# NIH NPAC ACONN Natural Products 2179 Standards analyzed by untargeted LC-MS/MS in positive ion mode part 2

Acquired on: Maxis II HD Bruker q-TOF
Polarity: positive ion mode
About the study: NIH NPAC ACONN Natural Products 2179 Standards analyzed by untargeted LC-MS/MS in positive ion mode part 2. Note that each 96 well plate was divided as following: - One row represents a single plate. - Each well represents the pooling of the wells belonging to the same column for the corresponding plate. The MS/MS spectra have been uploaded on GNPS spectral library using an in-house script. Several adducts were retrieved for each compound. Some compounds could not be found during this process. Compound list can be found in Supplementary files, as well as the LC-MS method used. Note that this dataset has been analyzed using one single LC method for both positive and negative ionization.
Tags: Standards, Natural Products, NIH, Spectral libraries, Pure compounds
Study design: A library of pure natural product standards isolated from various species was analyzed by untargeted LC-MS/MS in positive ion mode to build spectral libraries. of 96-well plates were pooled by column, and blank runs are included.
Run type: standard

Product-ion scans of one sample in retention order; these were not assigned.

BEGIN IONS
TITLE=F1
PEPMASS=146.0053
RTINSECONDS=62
86.0015 410
86.9919 921
88.9668 312
90.9510 249
91.9477 427
95.0108 444
95.9971 999
104.0127 525
108.9559 353
116.9092 901
116.9764 498
118.9020 343
124.9892 512
126.9904 457
133.9976 269
134.9216 766
136.9099 269
137.9252 262
END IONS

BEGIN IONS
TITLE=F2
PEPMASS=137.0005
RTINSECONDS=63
77.9870 230
85.9034 53
86.0030 261
86.9948 636
87.9965 57
91.9809 54
92.9826 82
95.0083 999
95.9981 507
97.0019 142
102.9529 55
103.9913 48
104.0150 368
105.9155 68
108.0136 74
116.0055 123
125.0124 136
126.0006 50
END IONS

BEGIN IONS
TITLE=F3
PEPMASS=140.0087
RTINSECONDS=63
76.9588 128
78.9957 551
79.0244 90
80.9943 107
88.9676 102
88.9920 269
97.0064 846
99.0016 999
104.9538 82
104.9941 78
106.9662 93
110.0088 233
115.0167 128
119.9850 161
122.9863 81
124.9648 340
126.9162 115
131.9997 116
END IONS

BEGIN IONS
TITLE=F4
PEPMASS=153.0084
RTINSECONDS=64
78.9954 291
90.9775 99
97.0073 999
101.0159 177
104.9907 155
108.9924 65
110.0164 161
111.0231 70
115.0191 82
118.0180 274
123.0059 667
127.0005 118
132.0165 123
137.0432 71
138.9476 76
140.9810 326
141.0150 289
141.9902 198
END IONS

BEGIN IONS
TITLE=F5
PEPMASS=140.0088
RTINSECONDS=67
78.9972 141
79.9706 70
80.9933 85
94.9741 53
97.0068 999
99.0015 103
106.9548 75
110.0076 135
117.0084 40
118.9978 104
120.9923 48
122.9821 96
124.9652 152
124.9986 52
127.0005 54
127.9668 55
127.9874 51
END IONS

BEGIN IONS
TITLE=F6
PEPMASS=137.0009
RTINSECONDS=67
69.9846 53
74.0106 92
77.9864 143
86.0032 329
86.0378 66
86.9675 77
86.9927 999
87.9310 112
95.0100 891
95.9980 877
100.0011 63
104.0130 665
104.0802 73
108.0103 92
108.9403 73
116.0059 120
118.9241 52
125.0124 207
END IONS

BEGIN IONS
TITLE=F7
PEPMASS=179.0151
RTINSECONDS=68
78.9970 41
99.0044 48
101.0035 999
110.0083 120
119.0137 121
134.9543 83
140.0116 469
142.9757 378
143.0091 42
143.9858 114
150.9581 45
159.0065 724
174.9842 141
END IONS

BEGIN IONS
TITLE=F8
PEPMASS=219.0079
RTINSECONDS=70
110.9861 45
125.9731 51
140.9950 135
143.9855 236
152.9659 53
158.9527 97
159.0072 999
END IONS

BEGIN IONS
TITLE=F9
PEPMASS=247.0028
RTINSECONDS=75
79.0190 54
90.8994 130
108.9129 116
125.0007 262
125.9742 82
140.9971 279
141.9920 53
143.0108 323
143.9817 179
153.8939 177
159.0070 999
168.9176 194
168.9904 146
171.9053 331
185.0033 66
186.9272 454
187.0020 337
189.9197 82
END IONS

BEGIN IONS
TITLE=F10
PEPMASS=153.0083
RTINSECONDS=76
78.9957 407
88.9909 156
97.0070 999
100.1236 117
101.0143 319
104.9572 103
104.9951 242
109.0121 299
110.0217 118
115.0191 128
120.0253 67
122.9685 84
123.0059 359
131.0122 60
132.0199 82
138.9995 134
140.9802 309
141.0165 222
END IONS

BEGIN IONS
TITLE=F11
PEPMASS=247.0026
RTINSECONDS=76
90.9024 179
109.9762 128
123.0051 93
125.0006 306
125.9731 96
140.9943 289
143.0122 756
143.9839 406
153.8953 305
159.0069 999
168.9208 241
168.9911 280
171.9037 249
171.9765 93
185.0017 125
186.9283 525
187.0020 938
189.9138 149
END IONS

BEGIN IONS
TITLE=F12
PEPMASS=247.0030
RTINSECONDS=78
90.9037 82
97.0076 60
108.9170 49
125.0075 105
140.9969 165
143.0116 418
143.9819 199
153.8943 150
157.0083 60
159.0075 999
168.9167 134
168.9900 271
171.9044 310
186.9261 210
187.0003 639
187.9333 67
189.9158 119
204.9372 92
END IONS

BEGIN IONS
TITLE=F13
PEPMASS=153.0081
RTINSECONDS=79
78.9973 349
79.0232 64
88.9901 70
97.0073 999
101.0150 117
104.9936 95
108.9884 150
109.0114 44
110.0189 216
118.0167 57
123.0064 149
139.0000 105
140.9774 125
141.0158 91
141.9881 146
END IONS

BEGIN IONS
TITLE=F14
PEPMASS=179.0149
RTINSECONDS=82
78.9928 98
97.0045 92
99.0028 90
101.0031 999
110.0071 72
117.0055 68
118.9944 58
124.9627 67
134.9569 107
140.0107 660
140.9923 58
142.9751 440
148.0013 77
152.9671 85
156.9724 91
159.0067 828
160.0100 60
174.9901 71
END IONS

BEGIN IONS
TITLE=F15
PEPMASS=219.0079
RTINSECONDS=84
97.0058 70
97.9936 46
99.0027 90
117.0139 40
120.0012 44
122.9864 82
123.9760 56
140.9955 149
143.9342 61
143.9849 309
145.9787 51
152.9660 56
158.9532 137
159.0068 999
196.9599 45
219.0107 191
END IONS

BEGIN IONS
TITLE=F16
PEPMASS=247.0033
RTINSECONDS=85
78.9980 100
79.0213 91
90.9027 190
109.9742 64
125.0018 176
126.9209 106
140.9957 224
143.0126 811
143.9828 538
153.8915 180
159.0087 999
168.9170 244
168.9942 160
171.9052 505
171.9799 110
185.0053 84
186.9276 786
187.0011 896
END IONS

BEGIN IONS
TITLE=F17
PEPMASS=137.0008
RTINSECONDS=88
76.9974 165
77.9872 351
85.8912 44
86.0021 267
86.0198 69
86.9930 783
95.0087 999
95.9994 678
96.0733 45
97.0049 195
98.0015 69
102.9529 61
104.0141 532
109.9882 45
116.0059 83
116.9849 51
118.9900 56
125.0164 49
END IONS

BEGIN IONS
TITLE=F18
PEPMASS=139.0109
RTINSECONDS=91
78.9954 360
79.0211 50
80.9894 59
86.9950 92
88.9892 41
95.9963 56
97.0082 999
101.9924 58
104.9582 132
104.9965 74
105.9669 47
107.9426 72
108.9894 79
109.0100 51
117.0118 66
118.0175 107
120.9902 177
122.9679 174
END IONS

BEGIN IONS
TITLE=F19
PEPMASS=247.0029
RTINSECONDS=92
90.9024 114
108.9138 121
109.9767 90
125.0017 324
125.9735 71
140.9984 204
143.0124 629
143.9826 474
153.8942 186
158.9802 77
159.0073 999
168.9151 350
168.9923 343
171.9020 346
186.9285 650
187.0020 857
189.9188 95
204.9396 69
END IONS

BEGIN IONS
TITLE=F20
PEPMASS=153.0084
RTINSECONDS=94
78.9964 391
79.0204 74
88.9919 51
90.9461 63
90.9787 57
97.0068 999
101.0132 114
108.9896 92
109.0097 106
110.0199 103
118.0161 81
119.0138 68
123.0085 209
125.9598 69
139.0003 105
140.9801 234
141.0152 252
141.9863 98
END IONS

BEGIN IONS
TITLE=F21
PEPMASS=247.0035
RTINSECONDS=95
90.9023 145
108.9117 90
109.9781 138
125.0016 330
140.9956 72
143.0124 552
143.9838 623
153.8927 378
157.0100 139
158.9754 63
159.0056 999
168.9165 276
168.9906 478
171.9041 513
186.9269 601
187.0015 829
189.9140 234
204.9368 129
END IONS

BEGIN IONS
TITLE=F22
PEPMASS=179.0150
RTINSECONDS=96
91.0540 230
92.0576 243
97.0043 178
101.0018 999
115.0041 91
118.0028 85
119.0137 125
119.0481 116
124.9629 142
134.9590 86
140.0097 703
141.0050 85
142.9761 488
143.0098 79
143.9838 179
159.0061 990
160.0090 92
174.9846 221
END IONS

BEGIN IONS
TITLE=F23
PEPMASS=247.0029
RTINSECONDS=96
90.9070 161
97.0071 83
124.9995 184
140.9963 348
143.0118 720
143.9818 360
153.8941 268
157.0118 158
159.0068 999
166.9978 76
168.9194 371
168.9922 510
171.9034 286
171.9782 69
185.0125 71
186.9276 903
187.0015 929
189.9159 84
END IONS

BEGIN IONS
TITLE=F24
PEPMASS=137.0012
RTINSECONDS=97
71.0070 65
76.9983 169
77.9880 101
83.0885 61
86.0023 205
86.9930 478
87.9857 58
95.0076 999
95.9978 630
97.0046 51
104.0137 316
105.0068 107
106.9871 56
116.9801 47
117.9996 49
125.0144 64
END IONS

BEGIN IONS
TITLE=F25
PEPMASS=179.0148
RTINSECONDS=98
78.9944 90
79.0191 77
89.9939 69
92.0574 115
97.0053 115
99.0024 117
101.0006 296
118.0045 84
119.0134 113
119.0473 59
124.9642 112
140.0105 576
142.9754 511
143.9843 136
158.9742 59
159.0056 999
174.9835 104
175.9859 57
END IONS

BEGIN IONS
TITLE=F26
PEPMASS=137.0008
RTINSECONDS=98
76.9970 70
77.9884 280
86.0020 308
86.9927 582
87.9944 41
89.9934 86
95.0088 969
95.9993 999
97.0029 52
104.0142 558
105.9749 53
108.0151 144
116.0092 83
END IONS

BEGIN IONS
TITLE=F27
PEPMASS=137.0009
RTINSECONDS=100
76.9980 103
77.9879 243
78.9932 80
86.0009 459
86.9923 752
87.9276 99
92.9923 73
94.8727 43
95.0087 999
95.9482 53
95.9978 576
97.0064 78
100.9920 42
104.0147 603
109.9869 91
116.0053 101
116.9963 95
125.0116 42
END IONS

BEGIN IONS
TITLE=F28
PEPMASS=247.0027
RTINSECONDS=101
90.9038 181
108.9147 130
109.9717 61
125.0019 259
125.9703 82
140.9945 81
143.0123 426
143.9845 291
153.8935 140
159.0072 999
168.9182 373
168.9920 269
171.9046 590
185.0101 57
186.9268 488
187.0015 617
187.9352 57
189.9179 71
END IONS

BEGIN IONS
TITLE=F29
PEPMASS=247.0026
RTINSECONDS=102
90.9020 83
97.0072 60
108.9130 48
124.9983 156
125.9755 68
126.9250 69
140.9949 105
143.0129 366
143.9834 275
153.8926 271
159.0076 999
168.9175 269
168.9927 326
171.9021 395
171.9839 60
186.9289 385
187.0013 514
189.9150 95
END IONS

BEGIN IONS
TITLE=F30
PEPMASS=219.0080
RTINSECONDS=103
97.0076 44
97.9952 50
99.0039 78
117.0151 49
140.9977 125
142.9807 89
143.9820 420
158.9551 104
159.0069 999
160.0144 99
196.9549 66
200.9966 49
END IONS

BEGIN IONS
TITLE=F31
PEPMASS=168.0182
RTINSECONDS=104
92.9891 111
95.0145 89
96.0217 95
99.0117 101
100.0012 799
101.0042 390
101.9983 999
102.9711 116
102.9962 274
108.0168 784
109.0048 451
110.0106 145
117.0238 87
119.0236 103
120.9798 294
138.0206 293
139.9962 177
151.9988 231
END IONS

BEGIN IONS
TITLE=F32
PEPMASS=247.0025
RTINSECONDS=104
90.9021 138
108.9115 63
109.9769 84
124.9982 120
127.9960 58
140.9963 262
143.0121 525
143.9816 341
153.8941 237
159.0066 999
168.9204 197
168.9897 172
171.9042 503
171.9759 56
186.9266 538
187.0008 807
189.9140 152
204.9412 74
END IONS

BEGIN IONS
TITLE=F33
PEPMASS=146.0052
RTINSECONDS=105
77.9851 146
86.9937 457
88.0855 117
88.9657 93
90.9483 343
93.9534 84
95.0073 320
95.9983 643
104.0130 999
106.9200 156
106.9810 200
108.9595 156
116.0069 290
116.9099 304
118.9041 178
118.9688 109
126.9795 94
134.9190 270
END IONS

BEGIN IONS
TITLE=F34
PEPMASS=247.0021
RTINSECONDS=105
90.9037 149
97.0076 51
108.9128 95
125.0015 272
125.9710 56
126.9255 76
140.9956 252
143.0109 438
143.9822 440
153.8930 223
159.0074 999
168.9174 353
168.9933 291
171.9029 431
186.9275 842
187.0020 550
189.9137 85
204.9408 188
END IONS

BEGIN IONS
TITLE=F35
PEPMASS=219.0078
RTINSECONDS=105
80.9904 81
88.9973 82
89.9983 63
90.9824 45
97.0083 55
99.0051 137
110.9875 112
125.9755 42
140.9955 205
142.9751 47
143.9828 567
145.9809 74
158.9535 168
159.0058 999
168.9485 75
176.9778 44
189.0758 62
219.0104 210
END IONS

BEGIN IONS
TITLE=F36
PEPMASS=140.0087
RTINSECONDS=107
76.9564 104
78.9949 130
80.9851 202
88.9918 68
91.9828 72
95.9950 119
97.0070 999
99.0027 277
105.9661 80
106.9530 61
110.9295 75
115.0154 118
117.0165 160
120.0408 58
120.9891 61
124.9651 169
125.0029 75
131.8449 134
END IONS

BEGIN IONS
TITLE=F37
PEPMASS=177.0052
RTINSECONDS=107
76.9977 70
86.0035 258
86.9958 86
87.9957 58
91.0554 43
95.0085 999
96.0062 262
97.0028 107
104.0138 263
105.0137 110
108.9937 63
116.0049 212
117.0044 161
117.9984 90
125.0108 102
126.0097 70
147.0033 78
174.9855 40
END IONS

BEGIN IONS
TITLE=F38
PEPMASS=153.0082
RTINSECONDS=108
78.9973 599
79.0210 153
88.9906 127
90.9788 142
97.0077 999
101.0132 74
108.9887 123
109.0118 106
110.0169 537
118.0171 156
122.9685 111
123.0093 573
125.0008 110
127.0040 74
138.9994 72
140.9789 493
141.0162 609
141.9888 171
END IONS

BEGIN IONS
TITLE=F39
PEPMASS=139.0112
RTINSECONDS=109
78.9943 48
79.0213 202
86.9943 128
89.0078 53
95.0067 55
95.8936 62
97.0073 999
98.0089 48
104.0127 69
104.9569 120
108.9899 116
110.0047 64
116.0029 50
118.0162 243
122.9704 323
123.9540 52
124.9782 53
125.9549 50
END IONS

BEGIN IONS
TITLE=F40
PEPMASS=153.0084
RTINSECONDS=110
78.9964 261
79.0219 109
90.9807 74
97.0071 999
100.9793 44
101.0142 191
104.9940 122
106.9724 58
109.0118 156
110.0206 133
118.0160 136
123.0082 135
125.9883 52
139.0018 127
140.9793 115
141.0154 263
141.9862 138
150.9638 62
END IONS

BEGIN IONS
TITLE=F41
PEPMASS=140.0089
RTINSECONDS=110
78.9990 163
80.9894 206
86.9920 91
88.9912 152
90.9937 108
97.0072 999
99.0026 319
101.0063 104
104.9624 82
106.0033 95
107.9457 198
110.0114 124
124.9651 340
125.9743 80
128.9992 82
133.0053 182
135.9495 100
140.0058 94
END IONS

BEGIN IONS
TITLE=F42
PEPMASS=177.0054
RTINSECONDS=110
76.9954 47
77.9881 78
86.0029 391
86.9990 147
95.0093 999
96.0032 324
97.0037 112
104.0137 423
105.0114 148
116.0054 258
117.0021 127
117.9996 87
125.0099 150
126.0087 107
146.0059 63
147.0078 150
174.9880 61
END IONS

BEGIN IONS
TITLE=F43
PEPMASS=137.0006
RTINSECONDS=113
74.8967 87
77.9882 88
78.1136 64
80.9281 92
86.0037 379
86.9913 869
87.9272 91
87.9954 115
95.0079 999
95.9979 953
97.0067 204
99.0066 171
101.9948 95
104.0139 757
116.0083 338
117.9840 66
117.9953 71
125.0089 117
END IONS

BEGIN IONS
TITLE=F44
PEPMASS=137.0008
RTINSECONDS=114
77.9873 171
86.0029 94
86.9923 550
87.9996 54
95.0083 999
95.9984 531
97.0068 98
104.0152 368
116.0060 55
125.0113 48
END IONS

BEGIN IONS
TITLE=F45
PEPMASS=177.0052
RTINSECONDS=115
76.9972 134
86.0032 184
86.9957 149
87.9989 70
95.0090 999
96.0063 343
97.0028 66
104.0142 409
105.0126 58
116.0057 220
117.0053 231
118.0013 72
125.0110 93
126.0094 109
147.0054 60
END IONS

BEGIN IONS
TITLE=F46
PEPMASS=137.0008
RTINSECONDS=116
77.9865 440
80.0123 42
86.0030 279
86.9920 490
95.0091 999
95.9975 593
97.0034 51
98.9997 42
104.0137 513
108.0082 69
116.0049 126
120.9630 46
END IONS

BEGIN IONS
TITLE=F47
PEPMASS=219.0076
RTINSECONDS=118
78.9959 44
97.0059 145
120.9825 65
122.9867 48
125.9692 97
140.9975 50
141.9822 62
143.9816 248
158.9535 175
159.0069 999
219.0079 67
END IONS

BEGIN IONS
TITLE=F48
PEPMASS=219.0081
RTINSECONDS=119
92.9763 58
97.0074 103
99.0006 149
122.9844 154
125.9587 40
125.9780 104
140.9978 160
143.9339 86
143.9817 306
145.9761 53
157.0112 62
158.9549 208
159.0078 999
219.0099 93
END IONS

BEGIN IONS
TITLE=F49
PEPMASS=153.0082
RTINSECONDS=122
78.9961 745
79.0209 129
97.0067 999
101.0156 264
104.9938 318
108.9564 94
108.9900 103
110.0194 395
118.0150 136
122.9699 93
123.0068 104
125.0039 134
139.0008 198
140.9807 451
141.0178 408
141.9875 114
142.9934 98
150.9642 137
END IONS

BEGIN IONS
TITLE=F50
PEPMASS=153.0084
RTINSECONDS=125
78.9945 295
79.0215 60
90.9779 68
97.0078 999
101.0152 228
104.9926 113
106.9729 117
106.9923 60
108.9905 127
118.0157 77
122.9673 67
123.0086 390
127.0015 66
139.0002 142
140.9788 147
141.0157 345
141.0721 59
141.9882 142
END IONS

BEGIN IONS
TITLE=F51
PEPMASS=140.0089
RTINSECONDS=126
78.9963 370
80.9968 156
90.0024 102
97.0069 999
99.0027 637
101.9929 156
102.9994 121
104.9577 166
106.9645 115
110.0115 169
117.0118 191
118.0035 76
119.0128 134
122.9767 51
131.9884 98
END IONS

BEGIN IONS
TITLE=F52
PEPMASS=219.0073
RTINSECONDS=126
72.9344 46
79.0016 52
80.9899 48
97.0080 104
99.0045 117
122.9873 118
125.9745 52
140.9944 109
141.9872 52
143.9302 55
143.9825 341
158.9528 157
159.0070 999
168.9484 69
194.9591 57
200.9993 60
203.9992 44
219.0099 197
END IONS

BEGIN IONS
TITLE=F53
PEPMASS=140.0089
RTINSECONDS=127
78.9982 286
80.9947 248
88.9898 113
91.9453 87
97.0071 999
98.9814 79
99.0030 397
101.0082 67
101.9936 81
108.9743 62
110.0062 114
117.0134 87
118.0151 100
122.0606 107
122.9529 84
124.9649 564
129.9601 76
131.9955 101
END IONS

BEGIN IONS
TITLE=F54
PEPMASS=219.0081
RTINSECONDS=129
97.0086 113
110.9860 49
134.9549 95
140.9951 169
143.9813 356
146.1615 42
158.9517 63
159.0077 999
160.0108 51
219.0120 181
END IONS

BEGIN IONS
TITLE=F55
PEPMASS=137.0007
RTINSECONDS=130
76.9977 124
77.9878 271
86.0030 155
86.9925 721
87.9283 78
94.9684 43
95.0085 999
95.9981 727
97.0067 83
99.0060 78
104.0139 349
105.0094 61
107.0001 66
107.9410 43
109.9861 42
116.0053 134
END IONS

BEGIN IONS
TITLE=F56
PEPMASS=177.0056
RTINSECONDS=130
86.0028 365
86.9950 152
88.0007 63
95.0094 999
96.0054 330
97.0035 132
104.0138 523
105.0130 120
107.0007 49
108.9938 43
116.0056 241
117.0039 215
117.9983 144
120.9646 46
125.0119 135
126.0114 107
127.0059 48
END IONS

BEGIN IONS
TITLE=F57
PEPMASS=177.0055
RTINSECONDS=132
77.0000 59
86.0031 261
86.9940 103
95.0090 999
96.0040 230
97.0039 79
104.0146 365
105.0124 149
106.9997 46
107.9947 76
108.9946 67
116.0056 173
117.0043 141
118.0004 95
125.0098 50
126.0087 96
147.0046 66
END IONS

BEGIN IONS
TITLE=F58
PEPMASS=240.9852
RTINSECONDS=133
73.0275 55
81.0065 51
84.9593 999
93.0498 47
102.9687 355
116.0522 41
120.9803 70
130.0307 41
138.9867 55
152.9953 55
162.9728 175
165.9865 54
171.0063 43
180.9842 395
198.9948 116
END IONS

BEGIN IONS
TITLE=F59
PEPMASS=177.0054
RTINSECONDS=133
77.9890 100
86.0034 426
86.9982 206
87.9979 72
91.0536 71
95.0087 999
96.0079 305
97.0046 116
104.0144 787
105.0117 145
108.0077 49
108.9972 48
116.0062 423
117.0035 223
117.9971 117
125.0112 130
146.0079 94
147.0056 90
END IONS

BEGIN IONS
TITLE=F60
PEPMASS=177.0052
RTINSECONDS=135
86.0038 216
86.9954 173
87.9968 89
95.0090 999
96.0065 382
97.0007 88
104.0144 460
105.0115 102
107.0008 49
107.9980 50
108.9955 70
116.0056 120
117.0036 181
117.9987 96
125.0118 159
126.0107 113
146.0072 62
147.0070 74
END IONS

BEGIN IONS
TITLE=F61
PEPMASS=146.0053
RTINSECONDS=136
70.9570 298
72.9372 179
78.0121 158
86.0040 210
86.9926 629
88.9697 165
90.9474 520
95.0083 999
96.0012 573
100.9420 357
104.0139 822
106.9803 173
108.9556 293
116.9088 409
118.9686 129
124.9919 114
134.9196 482
136.9164 194
END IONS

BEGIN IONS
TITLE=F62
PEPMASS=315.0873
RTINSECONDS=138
79.0203 999
162.0292 61
177.0545 531
178.0581 43
191.0674 52
219.0644 111
END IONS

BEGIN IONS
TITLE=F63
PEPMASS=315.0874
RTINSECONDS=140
79.0206 999
95.0063 99
105.0433 99
119.0458 110
121.0620 175
124.0368 87
141.0160 89
149.0573 79
151.0399 81
152.0337 78
160.0139 226
162.0317 229
176.9681 222
177.0539 539
188.9632 88
191.0729 116
228.1349 79
236.0712 82
END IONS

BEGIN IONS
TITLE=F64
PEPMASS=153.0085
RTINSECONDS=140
78.9957 667
90.9818 96
97.0078 999
101.0141 778
104.9936 256
106.9734 159
107.1092 91
109.0105 150
110.0187 413
118.0163 372
119.0399 93
123.0071 280
132.0099 140
139.0039 290
140.9789 314
141.0170 393
141.9871 396
142.9945 94
END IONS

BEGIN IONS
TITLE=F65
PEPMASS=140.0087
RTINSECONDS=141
78.9926 258
79.0199 112
80.9959 67
95.8575 62
97.0064 719
98.9830 63
99.0042 999
101.9925 109
106.9625 74
106.9890 96
108.9706 78
110.0074 101
110.0588 180
115.0188 136
119.0141 245
122.9852 225
124.9660 231
125.0515 92
END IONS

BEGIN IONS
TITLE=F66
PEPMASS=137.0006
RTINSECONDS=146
76.9979 98
77.9872 159
86.0037 65
86.9928 917
87.9961 56
95.0081 999
95.9982 781
97.0024 114
99.0024 58
104.0151 368
108.0113 61
116.0045 164
END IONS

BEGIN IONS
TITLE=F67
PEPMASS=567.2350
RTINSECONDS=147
81.0701 144
93.0676 137
95.0852 164
133.1020 198
152.9510 274
187.1310 201
195.0533 194
220.0616 136
223.0461 245
243.0512 178
271.1653 212
272.1436 138
281.1177 155
333.9683 153
353.1655 425
371.1696 999
479.2138 191
547.2941 163
END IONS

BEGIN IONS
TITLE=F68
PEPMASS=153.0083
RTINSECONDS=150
78.9966 208
79.0239 167
90.0487 61
97.0083 999
101.0158 135
101.9958 62
104.9952 303
108.9895 67
109.0131 92
110.0179 390
118.0156 123
122.9693 66
123.0086 210
140.9829 233
141.0162 394
141.9868 138
142.9968 72
150.9722 69
END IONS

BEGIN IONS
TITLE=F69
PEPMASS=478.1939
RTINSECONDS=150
95.0849 152
98.9751 210
116.9852 356
119.0842 135
123.0777 139
134.9913 123
145.0968 128
176.9882 876
187.1501 123
195.0000 999
199.0879 125
201.1660 172
213.0091 361
237.0108 569
240.1452 160
400.1907 265
409.1907 660
435.0338 218
END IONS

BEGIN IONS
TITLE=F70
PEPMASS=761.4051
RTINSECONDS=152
79.0204 999
119.0857 193
121.1008 153
133.1006 212
145.1002 154
173.1320 253
185.1340 156
187.1500 153
205.1595 166
233.1558 157
349.1293 239
437.3034 219
449.3045 367
467.3164 549
485.3266 368
486.3282 158
647.3840 510
648.3935 201
END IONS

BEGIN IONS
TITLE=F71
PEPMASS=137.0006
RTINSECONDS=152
76.9976 65
77.9870 374
78.9769 43
86.0031 303
86.9922 558
87.9084 52
95.0089 999
95.9700 50
95.9983 885
97.0038 90
102.9521 75
104.0157 377
116.0061 103
125.0095 134
129.0085 51
END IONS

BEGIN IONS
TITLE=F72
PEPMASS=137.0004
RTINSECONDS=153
77.9868 225
78.9917 48
86.0028 144
86.9926 999
88.0008 51
88.9872 46
95.0086 840
95.9974 531
97.0033 82
104.0129 480
105.0032 52
116.0062 267
END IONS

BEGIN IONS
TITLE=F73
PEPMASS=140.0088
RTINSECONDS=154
78.9845 100
78.9953 175
80.9927 276
88.9940 214
97.0093 881
99.0028 999
101.9899 108
104.9951 73
106.9528 139
108.9922 103
109.9764 65
110.0067 123
117.0119 245
119.0134 223
122.0276 84
122.9914 109
123.9753 68
124.9621 152
END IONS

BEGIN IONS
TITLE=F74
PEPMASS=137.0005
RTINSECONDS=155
77.9875 153
86.0003 232
86.9927 892
95.0094 911
95.9985 999
97.0012 68
97.9951 57
104.0142 450
116.0053 184
125.0109 126
END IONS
